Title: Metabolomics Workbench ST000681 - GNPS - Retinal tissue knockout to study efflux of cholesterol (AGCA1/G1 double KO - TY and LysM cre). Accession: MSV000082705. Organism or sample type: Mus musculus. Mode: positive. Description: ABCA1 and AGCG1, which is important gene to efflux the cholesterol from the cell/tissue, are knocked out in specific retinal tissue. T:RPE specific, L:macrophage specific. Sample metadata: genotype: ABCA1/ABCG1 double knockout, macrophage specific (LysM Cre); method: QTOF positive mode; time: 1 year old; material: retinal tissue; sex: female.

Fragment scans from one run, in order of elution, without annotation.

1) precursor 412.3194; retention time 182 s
59.061 : 12%
107.072 : 16%
275.257 : 100%
296.331 : 17%
359.162 : 8%
359.201 : 16%
359.380 : 11%
367.266 : 8%
371.219 : 10%
371.313 : 23%
388.250 : 19%
388.331 : 12%
388.393 : 89%
395.264 : 13%
395.283 : 9%
410.274 : 26%
410.310 : 10%
412.315 : 57%

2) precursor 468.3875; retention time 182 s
275.261 : 100%
283.173 : 21%
296.333 : 8%
359.201 : 12%
359.217 : 9%
359.288 : 7%
359.378 : 10%
371.314 : 21%
388.392 : 51%
395.278 : 12%
410.250 : 7%
410.276 : 14%
410.291 : 9%
410.319 : 7%
412.307 : 55%
412.451 : 22%
451.370 : 8%
468.392 : 23%

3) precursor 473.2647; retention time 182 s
59.062 : 100%
88.113 : 18%
275.259 : 93%
283.174 : 21%
296.336 : 15%
359.379 : 16%
371.312 : 21%
377.341 : 11%
388.397 : 74%
395.279 : 16%
410.273 : 25%
412.292 : 24%
412.324 : 27%
412.378 : 16%
412.449 : 28%
468.316 : 11%
468.390 : 30%
473.260 : 92%

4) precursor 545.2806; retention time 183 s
183.040 : 21%
184.071 : 15%
229.001 : 41%
275.260 : 45%
377.345 : 11%
388.399 : 30%
410.278 : 20%
412.319 : 23%
412.445 : 13%
435.170 : 100%
473.263 : 86%
473.301 : 15%
473.360 : 22%
493.411 : 61%
510.359 : 67%
510.439 : 64%
510.471 : 13%
545.283 : 60%

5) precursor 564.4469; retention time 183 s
183.043 : 29%
229.002 : 47%
275.250 : 11%
283.176 : 15%
309.276 : 58%
371.316 : 13%
388.393 : 27%
412.307 : 17%
435.171 : 100%
468.394 : 12%
473.269 : 61%
493.407 : 17%
510.362 : 25%
510.440 : 44%
545.280 : 37%
545.367 : 13%
545.392 : 19%
564.448 : 55%

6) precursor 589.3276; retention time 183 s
59.062 : 79%
229.003 : 6%
309.279 : 17%
388.391 : 4%
435.167 : 20%
473.258 : 9%
493.404 : 4%
510.350 : 5%
510.437 : 7%
545.280 : 4%
547.339 : 4%
564.436 : 7%
564.463 : 4%
569.232 : 29%
569.379 : 5%
569.416 : 11%
569.481 : 4%
589.325 : 100%

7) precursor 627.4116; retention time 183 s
219.174 : 42%
309.281 : 12%
435.172 : 16%
468.371 : 5%
473.264 : 9%
510.352 : 8%
510.440 : 6%
545.276 : 10%
545.399 : 4%
564.359 : 4%
564.448 : 11%
569.234 : 32%
569.392 : 13%
589.330 : 100%
610.495 : 4%
627.406 : 8%

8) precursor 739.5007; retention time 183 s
219.174 : 58%
309.277 : 9%
435.161 : 6%
473.251 : 5%
510.434 : 5%
521.322 : 4%
564.234 : 4%
564.442 : 9%
569.235 : 21%
569.303 : 6%
569.386 : 9%
589.330 : 100%
589.418 : 5%
627.425 : 31%
627.520 : 16%
739.502 : 86%

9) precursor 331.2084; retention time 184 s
59.063 : 20%
91.052 : 18%
143.157 : 10%
149.021 : 51%
150.029 : 30%
205.080 : 15%
206.085 : 11%
223.207 : 10%
226.150 : 13%
226.180 : 18%
267.135 : 20%
293.238 : 18%
314.139 : 48%
325.225 : 9%
325.243 : 14%
325.272 : 35%
325.310 : 58%
331.207 : 100%

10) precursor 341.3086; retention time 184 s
59.063 : 44%
135.122 : 10%
149.023 : 40%
150.027 : 16%
206.079 : 10%
206.093 : 15%
254.264 : 8%
306.202 : 9%
314.147 : 38%
325.139 : 16%
325.173 : 12%
325.228 : 22%
325.251 : 9%
325.276 : 16%
325.311 : 39%
331.163 : 22%
331.210 : 100%
341.311 : 19%

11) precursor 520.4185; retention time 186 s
309.274 : 28%
311.301 : 5%
327.220 : 5%
327.290 : 10%
328.227 : 5%
367.280 : 100%
402.361 : 9%
402.377 : 6%
415.223 : 8%
415.282 : 4%
435.318 : 4%
444.261 : 6%
444.286 : 11%
444.340 : 5%
470.338 : 15%
476.382 : 8%
478.259 : 4%
503.397 : 6%

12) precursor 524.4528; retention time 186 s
159.068 : 7%
309.278 : 80%
367.284 : 100%
402.356 : 12%
443.318 : 7%
444.269 : 10%
444.375 : 11%
470.260 : 7%
470.336 : 22%
476.384 : 17%
503.276 : 7%
503.401 : 11%
507.434 : 10%
520.321 : 12%
520.379 : 28%
520.412 : 17%
520.439 : 7%
524.445 : 19%
